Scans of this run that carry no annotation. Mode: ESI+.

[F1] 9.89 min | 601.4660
1. 601.464/1000
2. 599.492/161
3. 586.501/108
4. 564.398/161
5. 561.469/108
6. 427.776/113
7. 421.786/113
8. 381.352/139
9. 365.764/151
10. 353.804/141
11. 352.794/128
12. 295.312/126
13. 294.955/199
14. 288.838/111
15. 284.818/154
16. 255.747/128
17. 252.878/108
18. 226.949/222
19. 184.883/108
20. 177.111/116
21. 158.963/212
22. 133.095/116

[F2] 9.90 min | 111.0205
1. 111.019/303
2. 109.017/394
3. 108.867/74
4. 107.012/229
5. 106.014/264
6. 101.007/216
7. 100.015/351
8. 99.940/78
9. 98.012/225
10. 97.008/1000
11. 88.003/238
12. 87.005/264

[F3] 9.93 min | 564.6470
1. 564.646/1000
2. 546.986/94
3. 539.018/89
4. 431.874/54
5. 431.287/61
6. 430.914/186
7. 413.834/63
8. 362.929/207
9. 358.980/65
10. 309.333/66
11. 299.361/134
12. 298.785/59
13. 298.345/476
14. 298.016/83
15. 296.901/54
16. 294.935/63
17. 247.242/87
18. 245.996/86
19. 226.954/286
20. 158.963/155
21. 99.115/77
22. 90.975/99

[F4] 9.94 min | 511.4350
1. 511.437/1000
2. 509.336/82
3. 492.440/146
4. 491.438/90
5. 470.386/119
6. 469.369/93
7. 442.870/99
8. 413.066/84
9. 323.849/108
10. 309.718/97
11. 308.894/246
12. 306.904/198
13. 287.849/82
14. 260.882/88
15. 240.848/84
16. 239.151/93
17. 188.103/134
18. 184.889/112
19. 158.968/129
20. 133.093/91
21. 90.977/84
22. 89.058/131

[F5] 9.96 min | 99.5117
1. 98.006/340
2. 97.009/1000
3. 92.942/67
4. 91.024/93
5. 89.001/140
6. 88.005/294
7. 87.007/79
8. 84.087/94
9. 82.016/77
10. 81.960/65
11. 79.993/76
12. 78.998/82
13. 78.092/82
14. 74.937/105

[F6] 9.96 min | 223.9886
1. 222.069/221
2. 201.976/340
3. 200.974/702
4. 187.975/254
5. 184.987/1000
6. 182.963/238
7. 179.981/503
8. 162.986/196
9. 161.969/865
10. 161.873/215
11. 159.945/224
12. 156.974/218
13. 155.975/282
14. 153.963/298
15. 143.961/657
16. 141.938/215
17. 139.987/301
18. 127.978/196
19. 126.965/249
20. 116.971/293
21. 115.966/224
22. 114.957/301

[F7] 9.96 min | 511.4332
1. 511.437/1000
2. 509.564/306
3. 504.783/331
4. 482.837/318
5. 482.750/401
6. 463.864/357
7. 448.868/401
8. 446.836/376
9. 441.160/331
10. 408.802/382
11. 387.734/388
12. 349.948/312
13. 344.875/357
14. 298.884/318
15. 286.926/318
16. 274.914/388
17. 250.957/331
18. 232.920/331
19. 220.044/427
20. 194.875/293
21. 190.897/363
22. 188.916/312

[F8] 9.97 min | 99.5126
1. 98.008/377
2. 97.027/211
3. 97.009/959
4. 96.993/176
5. 96.971/209
6. 96.865/173
7. 96.009/171
8. 91.026/176
9. 91.005/158
10. 90.006/209
11. 89.002/611
12. 88.023/435
13. 88.005/1000
14. 87.003/323
15. 85.942/173
16. 79.994/155
17. 78.998/318
18. 77.997/181

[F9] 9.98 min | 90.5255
1. 88.998/135
2. 88.023/1000
3. 88.004/413
4. 87.897/126
5. 87.001/170
6. 79.070/67
7. 79.018/807
8. 79.001/124

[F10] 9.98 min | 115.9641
1. 115.963/1000
2. 114.020/213
3. 113.020/206
4. 104.051/32
5. 104.025/261
6. 102.943/194
7. 98.984/184
8. 98.961/194
9. 97.933/139
10. 74.936/174

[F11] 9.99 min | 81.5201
1. 79.520/524
2. 79.090/171
3. 79.018/1000

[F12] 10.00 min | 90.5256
1. 89.000/104
2. 88.023/1000
3. 88.004/161
4. 87.947/45
5. 87.003/263
6. 80.015/123
7. 79.018/404
8. 78.950/114
9. 77.999/85

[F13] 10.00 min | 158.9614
1. 158.961/161
2. 153.959/119
3. 149.056/113
4. 148.977/111
5. 146.965/233
6. 141.984/96
7. 141.958/1000
8. 136.961/98
9. 135.946/156
10. 131.973/168
11. 128.951/958
12. 127.960/116
13. 117.960/111
14. 117.934/344
15. 116.973/108
16. 115.978/224
17. 113.965/410
18. 107.949/107
19. 97.969/369
20. 88.931/123
21. 84.956/98
22. 76.102/96

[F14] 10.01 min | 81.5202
1. 79.016/1000
2. 76.824/155

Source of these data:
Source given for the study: Homo sapiens
MS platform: maXis
Material: personal beauty product
Method: UPLC-Q-TOF maXis positive mode
Dataset: Personal Beauty products used during T0 and T7-T9
